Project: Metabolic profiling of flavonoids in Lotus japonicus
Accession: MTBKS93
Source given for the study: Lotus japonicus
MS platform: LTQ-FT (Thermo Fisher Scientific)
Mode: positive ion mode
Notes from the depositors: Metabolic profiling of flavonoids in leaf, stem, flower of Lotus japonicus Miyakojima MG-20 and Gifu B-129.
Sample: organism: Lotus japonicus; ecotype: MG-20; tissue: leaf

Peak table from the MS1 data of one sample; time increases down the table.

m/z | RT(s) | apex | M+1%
873.271 | 1788 | 2.6e4 | 56
454.612 | 1788 | 1.8e4 | 39
870.271 | 1789 | 2.4e4 | 40
603.338 | 1791 | 3.5e4 | -
465.175 | 1791 | 1.7e4 | -
603.243 | 1794 | 2.1e4 | 32
602.088 | 1794 | 1.8e4 | -
252.218 | 1794 | 9.1e4 | -
562.156 | 1794 | 8.3e4 | 27
540.174 | 1794 | 7.5e4 | 22
586.216 | 1794 | 1.7e4 | -
295.268 | 1795 | 6.8e4 | 10
378.120 | 1795 | 5.3e4 | 17
310.077 | 1795 | 1.6e4 | -
272.192 | 1796 | 6.1e4 | -
851.227 | 1799 | 9.8e4 | 40
454.612 | 1799 | 2.1e4 | 47
250.210 | 1800 | 4.5e4 | -
548.164 | 1800 | 2.1e4 | 38
570.146 | 1800 | 1.6e4 | -
295.268 | 1801 | 7.2e4 | -
261.132 | 1802 | 2.7e4 | -
271.185 | 1802 | 2.0e4 | -
272.192 | 1804 | 5.8e4 | -
404.157 | 1805 | 3.6e4 | -
300.203 | 1805 | 2.1e4 | -
374.146 | 1806 | 6.0e4 | 16
409.112 | 1806 | 4.4e4 | 21
765.225 | 1806 | 4.0e4 | 29
735.214 | 1806 | 3.9e4 | 39
305.158 | 1806 | 2.9e4 | -
379.102 | 1806 | 7.9e4 | 15
870.308 | 1806 | 6.2e4 | 42
284.208 | 1808 | 3.9e4 | -
261.132 | 1808 | 2.6e4 | -
378.031 | 1808 | 2.1e4 | -
271.185 | 1808 | 2.0e4 | -
300.203 | 1808 | 2.1e4 | -
252.218 | 1811 | 9.0e4 | -
261.132 | 1811 | 2.6e4 | -
865.766 | 1811 | 1.7e4 | 158
378.120 | 1812 | 8.0e4 | 15
843.260 | 1812 | 8.0e4 | 38
540.174 | 1812 | 6.1e4 | 28
838.389 | 1812 | 2.2e4 | 41
635.120 | 1812 | 1.7e4 | -
562.156 | 1813 | 1.0e5 | 24
295.268 | 1813 | 7.0e4 | -
643.115 | 1813 | 2.4e4 | 38
267.237 | 1817 | 3.0e4 | -
271.185 | 1817 | 2.1e4 | -
375.128 | 1820 | 3.8e4 | 12
370.172 | 1820 | 3.6e4 | 18
353.146 | 1821 | 5.5e4 | 17
335.135 | 1821 | 3.5e4 | -
250.210 | 1822 | 4.5e4 | -
328.234 | 1822 | 3.2e4 | -
843.260 | 1825 | 9.4e4 | 41
697.165 | 1825 | 2.9e4 | 30
252.218 | 1826 | 8.5e4 | -
865.242 | 1826 | 3.0e4 | 44
862.245 | 1826 | 2.3e4 | -
271.185 | 1826 | 1.9e4 | -
700.285 | 1827 | 2.1e4 | 30
250.210 | 1828 | 4.4e4 | -
870.308 | 1828 | 3.5e4 | 42
272.192 | 1829 | 5.5e4 | -
843.224 | 1829 | 4.8e4 | 38
503.194 | 1829 | 2.6e4 | -
284.208 | 1830 | 3.9e4 | -
379.102 | 1830 | 2.4e4 | -
374.146 | 1830 | 2.0e4 | -
271.185 | 1831 | 2.0e4 | -
272.192 | 1834 | 5.7e4 | -
261.132 | 1835 | 2.8e4 | -
873.271 | 1836 | 5.5e4 | 45
895.253 | 1837 | 1.6e4 | -
601.156 | 1838 | 2.9e4 | 32
862.245 | 1838 | 2.2e4 | -
371.208 | 1841 | 8.6e4 | 19
389.219 | 1842 | 3.7e4 | -
272.193 | 1843 | 4.9e4 | -
409.185 | 1843 | 2.0e4 | -
335.135 | 1845 | 1.0e5 | -
588.195 | 1845 | 4.2e4 | 21
459.282 | 1845 | 1.9e4 | -
476.309 | 1846 | 9.5e4 | 26
481.264 | 1846 | 6.4e4 | 22
300.203 | 1846 | 2.0e4 | -
504.340 | 1848 | 4.9e4 | 22
305.158 | 1848 | 2.8e4 | -
376.034 | 1848 | 2.8e4 | -
749.250 | 1848 | 2.0e4 | -
349.185 | 1848 | 1.8e4 | -
548.189 | 1848 | 1.6e4 | -
727.267 | 1849 | 8.9e4 | 35
705.286 | 1849 | 7.9e4 | 29
461.065 | 1849 | 5.8e4 | 12
363.606 | 1849 | 5.7e4 | 23
750.198 | 1849 | 5.3e4 | -
